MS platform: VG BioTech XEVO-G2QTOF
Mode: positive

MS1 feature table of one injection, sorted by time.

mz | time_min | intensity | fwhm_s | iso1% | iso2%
337.218 | 12.14 | 1.2e2 | 9 | - | -
207.159 | 12.15 | 3.5e2 | 3 | - | -
233.078 | 12.15 | 2.0e2 | 7 | - | -
573.411 | 12.15 | 1.9e2 | 6 | - | -
326.374 | 12.15 | 1.6e2 | 5 | - | -
129.110 | 12.15 | 1.3e2 | 12 | - | -
100.079 | 12.15 | 1.2e2 | 4 | - | -
236.144 | 12.16 | 2.3e2 | 8 | - | -
467.346 | 12.16 | 2.3e2 | 7 | - | -
102.092 | 12.16 | 1.5e2 | 8 | - | -
135.078 | 12.16 | 3.0e2 | 4 | - | -
121.065 | 12.16 | 2.9e2 | 17 | - | -
526.223 | 12.16 | 2.5e2 | 8 | - | -
363.161 | 12.16 | 2.0e2 | 4 | - | -
191.963 | 12.16 | 1.5e2 | 13 | - | -
185.114 | 12.16 | 1.3e2 | 5 | - | -
441.255 | 12.16 | 1.3e2 | 9 | - | -
351.178 | 12.17 | 2.6e2 | 7 | - | -
224.161 | 12.18 | 3.4e2 | 5 | - | -
284.333 | 12.18 | 2.5e2 | 8 | - | -
170.095 | 12.18 | 2.3e2 | 6 | - | -
103.955 | 12.18 | 1.8e2 | 9 | - | -
111.091 | 12.18 | 1.8e2 | 13 | - | -
391.282 | 12.18 | 1.7e2 | 7 | - | -
705.497 | 12.18 | 1.7e2 | 6 | - | -
385.200 | 12.18 | 1.4e2 | 6 | - | -
383.191 | 12.21 | 1.9e2 | 5 | - | -
365.158 | 12.21 | 1.6e2 | 4 | - | -
229.149 | 12.21 | 1.4e2 | 6 | - | -
199.184 | 12.21 | 1.3e2 | 4 | - | -
277.113 | 12.21 | 1.2e2 | 5 | - | -
103.129 | 12.21 | 1.2e2 | 4 | - | -
135.082 | 12.22 | 3.0e2 | 13 | - | -
338.347 | 12.22 | 2.2e2 | 5 | - | -
254.156 | 12.23 | 3.1e2 | 7 | 21 | -
351.201 | 12.23 | 2.7e2 | 11 | - | -
207.154 | 12.23 | 2.2e2 | 5 | - | -
139.913 | 12.23 | 1.8e2 | 3 | - | -
331.155 | 12.23 | 1.7e2 | 4 | - | -
465.324 | 12.23 | 3.5e2 | 2 | - | -
355.414 | 12.23 | 1.8e2 | 10 | - | -
507.214 | 12.23 | 1.6e2 | 5 | - | -
541.231 | 12.23 | 1.2e2 | 7 | - | -
367.189 | 12.24 | 3.3e2 | 5 | - | -
102.075 | 12.24 | 1.8e2 | 8 | - | -
429.233 | 12.24 | 1.5e2 | 16 | - | -
236.967 | 12.26 | 4.2e2 | 7 | - | -
234.967 | 12.26 | 3.7e2 | 5 | - | -
284.320 | 12.26 | 1.5e2 | 4 | - | -
102.092 | 12.26 | 1.4e2 | 9 | - | -
182.188 | 12.27 | 2.8e2 | 9 | - | -
351.183 | 12.27 | 2.3e2 | 2 | - | -
129.067 | 12.27 | 1.9e2 | 8 | - | -
399.185 | 12.27 | 1.7e2 | 6 | - | -
240.154 | 12.27 | 1.6e2 | 2 | - | -
331.149 | 12.27 | 1.5e2 | 2 | - | -
236.146 | 12.28 | 1.9e2 | 5 | - | -
187.131 | 12.28 | 1.8e2 | 4 | - | -
338.338 | 12.28 | 1.5e2 | 8 | - | -
158.150 | 12.28 | 1.5e2 | 4 | - | -
191.958 | 12.28 | 1.4e2 | 8 | - | -
129.062 | 12.28 | 1.3e2 | 7 | - | -
279.099 | 12.28 | 1.3e2 | 5 | - | -
347.182 | 12.28 | 1.8e2 | 6 | - | -
339.156 | 12.28 | 1.5e2 | 6 | - | -
526.223 | 12.29 | 2.4e2 | 3 | - | -
143.123 | 12.29 | 1.5e2 | 2 | - | -
321.126 | 12.29 | 1.3e2 | 6 | - | -
189.961 | 12.30 | 1.5e2 | 5 | - | -
236.959 | 12.31 | 4.1e2 | 5 | - | -
507.219 | 12.31 | 2.0e2 | 6 | - | -
187.125 | 12.31 | 1.7e2 | 8 | - | -
289.153 | 12.31 | 1.4e2 | 7 | - | -
112.087 | 12.35 | 2.7e2 | 15 | - | -
353.207 | 12.35 | 2.5e2 | 12 | - | -
365.172 | 12.35 | 2.1e2 | 5 | - | -
136.018 | 12.35 | 2.1e2 | 9 | - | -
365.180 | 12.35 | 1.2e2 | 7 | - | -
321.136 | 12.36 | 2.8e2 | 3 | - | -
182.195 | 12.36 | 1.8e2 | 6 | - | -
367.188 | 12.36 | 3.5e2 | 6 | - | -
242.283 | 12.36 | 2.5e2 | 10 | - | -
422.295 | 12.36 | 1.8e2 | 6 | - | -
391.284 | 12.36 | 1.5e2 | 6 | - | -
326.378 | 12.37 | 1.8e2 | 7 | - | -
251.187 | 12.38 | 2.0e2 | 7 | - | -
170.095 | 12.38 | 1.8e2 | 9 | - | -
139.917 | 12.38 | 1.6e2 | 13 | - | -
235.174 | 12.38 | 1.3e2 | 6 | - | -
731.143 | 12.38 | 1.2e2 | 5 | - | -
365.164 | 12.39 | 3.3e2 | 3 | - | -
337.211 | 12.39 | 2.5e2 | 4 | - | -
86.079 | 12.39 | 2.3e2 | 5 | - | -
236.968 | 12.39 | 2.2e2 | 7 | - | -
527.219 | 12.39 | 1.4e2 | 11 | - | -
246.118 | 12.40 | 2.1e2 | 9 | - | -
233.074 | 12.41 | 2.4e2 | 7 | - | -
251.192 | 12.41 | 1.7e2 | 3 | - | -
129.067 | 12.41 | 1.6e2 | 6 | - | -
236.140 | 12.42 | 2.4e2 | 7 | - | -
242.288 | 12.42 | 2.4e2 | 4 | - | -
122.923 | 12.42 | 1.9e2 | 19 | - | -
331.153 | 12.42 | 1.4e2 | 7 | - | -
809.529 | 12.42 | 1.2e2 | 4 | - | -
231.102 | 12.42 | 2.2e2 | 6 | - | -
142.095 | 12.43 | 1.9e2 | 3 | - | -
240.157 | 12.43 | 1.3e2 | 8 | - | -
191.961 | 12.44 | 1.3e2 | 7 | - | -
527.241 | 12.44 | 1.3e2 | 3 | - | -
375.211 | 12.44 | 1.2e2 | 7 | - | -
231.098 | 12.45 | 2.7e2 | 10 | - | -
367.192 | 12.45 | 2.5e2 | 5 | - | -
526.237 | 12.45 | 2.1e2 | 6 | - | -
721.478 | 12.45 | 1.6e2 | 11 | - | -
136.023 | 12.45 | 1.5e2 | 11 | - | -
365.153 | 12.45 | 1.4e2 | 4 | - | -
349.160 | 12.46 | 1.6e2 | 7 | - | -
277.104 | 12.46 | 1.3e2 | 9 | - | -
202.174 | 12.46 | 1.3e2 | 2 | - | -
429.238 | 12.46 | 2.3e2 | 5 | - | -
363.150 | 12.46 | 2.2e2 | 9 | - | -
366.370 | 12.46 | 2.2e2 | 5 | - | -
143.126 | 12.46 | 1.2e2 | 7 | - | -
365.179 | 12.49 | 2.5e2 | 8 | - | -
537.167 | 12.49 | 2.5e2 | 7 | - | -
560.120 | 12.49 | 1.4e2 | 4 | - | -
113.107 | 12.49 | 1.4e2 | 9 | - | -
538.163 | 12.51 | 2.0e2 | 4 | - | -
142.099 | 12.51 | 1.3e2 | 6 | - | -
139.912 | 12.51 | 1.2e2 | 7 | - | -
102.092 | 12.51 | 1.7e2 | 3 | - | -
537.160 | 12.51 | 1.6e2 | 9 | - | -
225.170 | 12.51 | 1.3e2 | 7 | - | -
351.173 | 12.51 | 1.2e2 | 6 | - | -
526.227 | 12.52 | 2.1e2 | 2 | - | -
206.889 | 12.52 | 1.6e2 | 8 | - | -
102.074 | 12.52 | 1.4e2 | 6 | - | -
527.232 | 12.52 | 1.4e2 | 10 | - | -
367.176 | 12.53 | 3.0e2 | 5 | - | -
538.173 | 12.53 | 1.7e2 | 3 | - | -
429.246 | 12.53 | 1.3e2 | 5 | 45 | -
247.116 | 12.53 | 1.3e2 | 2 | - | -
122.922 | 12.54 | 2.0e2 | 9 | - | -
224.161 | 12.55 | 3.8e2 | 5 | - | -
560.092 | 12.55 | 2.9e2 | 4 | - | -
231.097 | 12.55 | 2.9e2 | 6 | - | -
242.283 | 12.55 | 2.7e2 | 8 | - | -
141.137 | 12.55 | 2.5e2 | 4 | - | -
413.167 | 12.55 | 1.6e2 | 11 | - | -
385.139 | 12.55 | 1.4e2 | 5 | - | -
135.080 | 12.56 | 3.7e2 | 8 | - | -
354.415 | 12.56 | 2.4e2 | 6 | - | -
170.097 | 12.56 | 2.4e2 | 9 | - | -
251.182 | 12.56 | 1.5e2 | 2 | - | -
336.201 | 12.56 | 1.4e2 | 6 | - | -
236.967 | 12.57 | 2.7e2 | 4 | - | -
353.196 | 12.57 | 1.7e2 | 11 | - | -
86.079 | 12.57 | 1.6e2 | 13 | - | -
105.955 | 12.57 | 1.3e2 | 3 | - | -
422.300 | 12.57 | 1.3e2 | 14 | - | -
351.192 | 12.58 | 4.3e2 | 14 | - | -
254.153 | 12.58 | 4.0e2 | 21 | - | -
525.206 | 12.58 | 3.0e2 | 7 | - | -
565.153 | 12.58 | 2.3e2 | 2 | - | -
383.179 | 12.58 | 1.9e2 | 6 | - | -
182.185 | 12.58 | 1.7e2 | 5 | - | -
240.160 | 12.58 | 1.5e2 | 4 | - | -
103.951 | 12.58 | 1.5e2 | 4 | - | -
139.917 | 12.58 | 1.4e2 | 4 | - | -
182.194 | 12.59 | 2.5e2 | 9 | - | -
275.127 | 12.59 | 2.4e2 | 8 | - | -
428.995 | 12.59 | 1.5e2 | 9 | - | -
254.142 | 12.59 | 1.4e2 | 3 | - | -
235.179 | 12.60 | 3.2e2 | 7 | - | -
559.107 | 12.60 | 1.7e2 | 4 | - | -
347.171 | 12.60 | 1.6e2 | 6 | - | -
105.953 | 12.60 | 1.3e2 | 5 | - | -
564.189 | 12.60 | 1.3e2 | 5 | - | -
347.184 | 12.63 | 2.2e2 | 4 | - | -
111.087 | 12.63 | 1.9e2 | 3 | - | -
100.076 | 12.63 | 1.3e2 | 9 | - | -
191.962 | 12.63 | 1.3e2 | 14 | - | -
363.156 | 12.63 | 2.8e2 | 6 | - | -
236.143 | 12.63 | 2.2e2 | 4 | - | -
129.068 | 12.63 | 1.4e2 | 8 | - | -
254.161 | 12.64 | 2.7e2 | 8 | - | -
103.128 | 12.64 | 1.2e2 | 5 | - | -
234.959 | 12.65 | 3.0e2 | 4 | - | -
129.064 | 12.65 | 1.9e2 | 17 | - | -
225.172 | 12.65 | 1.8e2 | 4 | - | -
103.132 | 12.65 | 1.8e2 | 8 | - | -
229.142 | 12.65 | 1.8e2 | 3 | - | -
290.147 | 12.65 | 1.4e2 | 4 | - | -
527.208 | 12.65 | 1.4e2 | 8 | - | -
152.105 | 12.65 | 1.2e2 | 3 | - | -
207.158 | 12.67 | 2.8e2 | 4 | - | -
525.243 | 12.67 | 2.3e2 | 4 | - | -
231.102 | 12.67 | 2.0e2 | 4 | - | -
70.067 | 12.67 | 1.4e2 | 2 | - | -
234.961 | 12.68 | 4.3e2 | 2 | - | -
136.021 | 12.68 | 1.6e2 | 7 | - | -
365.155 | 12.68 | 1.4e2 | 5 | - | -
111.093 | 12.69 | 2.0e2 | 8 | - | -
526.217 | 12.69 | 1.4e2 | 11 | - | -
170.091 | 12.69 | 1.2e2 | 4 | - | -
335.202 | 12.70 | 4.4e2 | 5 | - | -
236.960 | 12.70 | 4.3e2 | 4 | - | -
365.171 | 12.70 | 3.7e2 | 19 | - | -
171.154 | 12.70 | 2.5e2 | 2 | - | -
251.187 | 12.70 | 1.8e2 | 9 | - | -
399.187 | 12.70 | 1.4e2 | 5 | - | -
70.065 | 12.70 | 1.8e2 | 4 | - | -
146.986 | 12.74 | 1.8e2 | 7 | - | -
226.006 | 12.79 | 3.9e2 | 4 | - | -
137.962 | 12.79 | 3.5e2 | 4 | - | -
343.922 | 12.79 | 2.9e2 | 4 | - | -
449.103 | 12.79 | 2.5e2 | 6 | - | -
91.008 | 12.81 | 4.4e2 | 5 | - | -
114.017 | 12.81 | 4.1e2 | 6 | - | -
117.959 | 12.81 | 3.4e2 | 4 | - | -
98.960 | 12.81 | 1.9e2 | 4 | - | -
176.949 | 12.81 | 1.7e2 | 7 | - | -
102.034 | 12.83 | 4.0e2 | 3 | - | -
180.005 | 12.83 | 2.4e2 | 7 | - | -
179.996 | 12.83 | 1.4e2 | 8 | - | -
156.971 | 12.84 | 1.2e2 | 6 | - | -
169.088 | 12.85 | 3.4e2 | 4 | - | -
153.958 | 12.85 | 2.4e2 | 8 | - | -
153.995 | 12.85 | 1.8e2 | 3 | - | -
128.949 | 12.86 | 3.0e2 | 6 | - | -
183.958 | 12.86 | 2.1e2 | 8 | - | -
143.042 | 12.86 | 1.5e2 | 6 | - | -
140.951 | 12.86 | 3.1e2 | 11 | - | -
165.989 | 12.86 | 2.6e2 | 6 | - | -
181.979 | 12.86 | 2.6e2 | 5 | - | -
150.993 | 12.86 | 1.3e2 | 5 | - | -
125.966 | 12.87 | 2.8e2 | 4 | - | -
124.955 | 12.87 | 1.9e2 | 4 | - | -
151.978 | 12.87 | 1.3e2 | 5 | - | -
174.958 | 12.90 | 2.4e2 | 4 | - | -
91.508 | 12.91 | 1.3e2 | 4 | - | -
284.913 | 12.91 | 4.2e2 | 4 | - | -
160.982 | 12.91 | 3.8e2 | 7 | - | -
258.905 | 12.91 | 2.6e2 | 8 | - | -
229.934 | 12.91 | 1.4e2 | 3 | - | -
229.931 | 12.91 | 2.0e2 | 3 | - | -
250.913 | 12.91 | 1.6e2 | 2 | - | -
171.998 | 12.91 | 1.3e2 | 4 | - | -
201.975 | 12.92 | 2.9e2 | 4 | - | -
186.954 | 12.92 | 2.7e2 | 3 | - | -
354.842 | 12.92 | 2.7e2 | 2 | - | -
258.886 | 12.92 | 2.7e2 | 5 | - | -
353.835 | 12.92 | 2.3e2 | 2 | - | -
168.995 | 12.92 | 1.2e2 | 1 | - | -
188.959 | 12.93 | 3.2e2 | 2 | - | -
178.990 | 12.93 | 3.0e2 | 3 | - | -
125.962 | 12.93 | 2.8e2 | 5 | - | -
356.836 | 12.93 | 2.4e2 | 2 | - | -
282.902 | 12.93 | 2.2e2 | 1 | - | -
213.892 | 12.93 | 1.4e2 | 1 | - | -
98.984 | 12.93 | 1.3e2 | 1 | - | -
253.908 | 12.93 | 2.9e2 | 3 | - | -
181.976 | 12.93 | 2.8e2 | 2 | - | -
242.984 | 12.93 | 2.8e2 | 3 | - | -
257.923 | 12.93 | 1.9e2 | 2 | - | -
224.989 | 12.93 | 1.3e2 | 3 | - | -
341.803 | 12.93 | 2.1e2 | 2 | - | -
283.914 | 12.93 | 1.4e2 | 4 | - | -
186.979 | 12.94 | 3.4e2 | 8 | - | -
156.991 | 12.94 | 2.9e2 | 1 | - | -
284.904 | 12.94 | 2.5e2 | 1 | - | -
112.517 | 12.94 | 2.1e2 | 2 | - | -
124.959 | 12.94 | 1.3e2 | 4 | - | -
146.980 | 12.95 | 2.3e2 | 4 | - | -
150.988 | 12.96 | 1.2e2 | 4 | - | -
186.984 | 12.96 | 2.8e2 | 4 | - | -
138.995 | 12.96 | 1.3e2 | 4 | - | -
139.987 | 12.97 | 4.3e2 | 12 | - | -
174.954 | 12.97 | 1.9e2 | 3 | - | -
111.981 | 12.97 | 1.9e2 | 4 | - | -
274.859 | 12.98 | 2.2e2 | 6 | - | -
153.010 | 12.98 | 2.1e2 | 4 | - | -
155.994 | 12.98 | 2.0e2 | 9 | - | -
181.984 | 12.98 | 1.5e2 | 5 | - | -
106.087 | 12.98 | 1.4e2 | 3 | - | -
200.976 | 12.98 | 1.2e2 | 9 | - | -
115.961 | 12.99 | 2.0e2 | 7 | - | -
190.954 | 12.99 | 1.7e2 | 7 | - | -
143.956 | 13.00 | 2.4e2 | 6 | - | -
303.883 | 13.00 | 1.9e2 | 6 | - | -
183.980 | 13.01 | 1.7e2 | 6 | - | -
109.023 | 13.04 | 3.3e2 | 8 | - | -
102.012 | 13.04 | 2.8e2 | 16 | - | -
172.957 | 13.04 | 2.3e2 | 6 | - | -
90.007 | 13.04 | 2.0e2 | 10 | - | -
196.993 | 13.04 | 1.7e2 | 9 | - | -
230.944 | 13.04 | 1.3e2 | 10 | - | -
130.008 | 13.06 | 3.0e2 | 11 | - | -
137.962 | 13.06 | 1.7e2 | 16 | - | -
159.960 | 13.06 | 1.5e2 | 8 | - | -
114.973 | 13.07 | 1.6e2 | 3 | - | -
113.013 | 13.07 | 1.5e2 | 3 | - | -
147.934 | 13.07 | 1.4e2 | 9 | - | -
108.961 | 13.07 | 1.4e2 | 6 | - | -
96.960 | 13.08 | 2.0e2 | 10 | - | -
140.959 | 13.08 | 1.9e2 | 4 | - | -
190.961 | 13.08 | 1.6e2 | 8 | - | -
152.994 | 13.08 | 1.4e2 | 14 | - | -
186.984 | 13.09 | 2.6e2 | 3 | - | -
137.964 | 13.09 | 2.3e2 | 3 | - | -
181.980 | 13.09 | 1.3e2 | 5 | - | -
156.963 | 13.10 | 2.6e2 | 15 | - | -
114.965 | 13.10 | 1.5e2 | 4 | - | -
183.966 | 13.10 | 1.4e2 | 8 | - | -
180.990 | 13.11 | 2.5e2 | 12 | - | -
199.987 | 13.13 | 4.1e2 | 15 | - | -
143.960 | 13.13 | 2.4e2 | 8 | - | -
90.508 | 13.13 | 2.4e2 | 8 | - | -
111.984 | 13.13 | 2.2e2 | 16 | - | -
147.971 | 13.13 | 2.1e2 | 12 | - | -
169.979 | 13.14 | 4.2e2 | 16 | - | -
140.996 | 13.14 | 2.1e2 | 5 | - | -
145.932 | 13.14 | 1.4e2 | 6 | - | -
111.981 | 13.15 | 3.2e2 | 5 | - | -
183.984 | 13.18 | 3.1e2 | 6 | - | -
143.965 | 13.18 | 1.7e2 | 4 | - | -
147.968 | 13.18 | 1.4e2 | 8 | - | -
230.947 | 13.18 | 1.3e2 | 6 | - | -
142.958 | 13.19 | 2.8e2 | 7 | - | -
193.935 | 13.19 | 1.6e2 | 13 | - | -
131.930 | 13.19 | 1.5e2 | 5 | - | -
144.983 | 13.19 | 1.5e2 | 4 | - | -
154.969 | 13.20 | 3.3e2 | 9 | - | -
156.966 | 13.20 | 3.2e2 | 15 | - | -
112.955 | 13.21 | 1.7e2 | 15 | - | -
193.927 | 13.21 | 1.7e2 | 6 | - | -
114.967 | 13.21 | 1.6e2 | 4 | - | -
184.966 | 13.22 | 2.2e2 | 3 | - | -
172.978 | 13.22 | 1.4e2 | 7 | - | -
111.968 | 13.22 | 1.3e2 | 18 | - | -
230.941 | 13.22 | 1.3e2 | 6 | - | -
159.973 | 13.23 | 1.9e2 | 10 | - | -
128.970 | 13.23 | 1.6e2 | 8 | - | -
157.952 | 13.23 | 1.3e2 | 5 | - | -
117.934 | 13.24 | 1.6e2 | 9 | - | -
223.991 | 13.24 | 1.4e2 | 6 | - | -
258.887 | 13.25 | 2.8e2 | 17 | - | -
178.990 | 13.25 | 1.5e2 | 2 | - | -
97.969 | 13.26 | 3.6e2 | 11 | - | -
142.955 | 13.27 | 2.6e2 | 4 | - | -
185.986 | 13.27 | 1.3e2 | 6 | - | -
188.957 | 13.27 | 1.2e2 | 11 | - | -
147.927 | 13.27 | 1.2e2 | 5 | - | -
186.977 | 13.29 | 2.6e2 | 5 | - | -
98.514 | 13.29 | 2.0e2 | 6 | - | -
274.896 | 13.29 | 1.2e2 | 6 | - | -
184.961 | 13.32 | 1.8e2 | 7 | - | -
128.973 | 13.32 | 1.8e2 | 4 | - | -
96.959 | 13.33 | 3.5e2 | 5 | - | -
97.966 | 13.33 | 2.2e2 | 3 | - | -
131.967 | 13.33 | 1.6e2 | 10 | - | -
96.961 | 13.34 | 4.3e2 | 15 | - | -
114.971 | 13.34 | 2.8e2 | 6 | - | -
180.995 | 13.35 | 1.7e2 | 5 | - | -
195.992 | 13.35 | 1.5e2 | 2 | - | -
130.009 | 13.36 | 1.8e2 | 4 | - | -
291.952 | 13.36 | 1.4e2 | 2 | - | -
154.965 | 13.37 | 3.3e2 | 7 | - | -
131.971 | 13.38 | 1.4e2 | 11 | - | -
149.932 | 13.39 | 1.7e2 | 8 | - | -
139.989 | 13.39 | 1.7e2 | 7 | - | -
89.510 | 13.39 | 1.2e2 | 7 | - | -
180.987 | 13.40 | 1.8e2 | 3 | - | -
140.994 | 13.40 | 1.6e2 | 10 | - | -
183.989 | 13.40 | 1.3e2 | 9 | - | -
128.970 | 13.40 | 1.3e2 | 5 | - | -
187.960 | 13.41 | 1.6e2 | 8 | - | -
111.984 | 13.42 | 1.4e2 | 4 | - | -
160.968 | 13.42 | 1.3e2 | 4 | - | -
186.985 | 13.42 | 1.2e2 | 4 | - | -
246.865 | 13.45 | 1.4e2 | 4 | - | -
130.012 | 13.45 | 1.4e2 | 7 | - | -
184.983 | 13.45 | 4.2e2 | 5 | - | -
102.010 | 13.45 | 1.2e2 | 7 | - | -
258.884 | 13.46 | 3.4e2 | 5 | - | -
136.952 | 13.46 | 1.9e2 | 4 | - | -
128.973 | 13.46 | 1.9e2 | 4 | - | -
126.955 | 13.46 | 1.6e2 | 4 | - | -
145.960 | 13.46 | 1.5e2 | 2 | - | -
171.991 | 13.48 | 3.3e2 | 4 | - | -
131.931 | 13.48 | 1.6e2 | 2 | - | -
236.944 | 13.48 | 1.2e2 | 3 | - | -
161.970 | 13.49 | 2.3e2 | 3 | - | -
258.887 | 13.50 | 3.5e2 | 3 | - | -
145.955 | 13.50 | 3.0e2 | 4 | - | -
202.947 | 13.50 | 1.7e2 | 4 | - | -
182.963 | 13.51 | 2.5e2 | 4 | - | -
199.985 | 13.51 | 1.9e2 | 3 | - | -
172.976 | 13.51 | 1.6e2 | 5 | - | -
158.000 | 13.52 | 1.9e2 | 6 | - | -
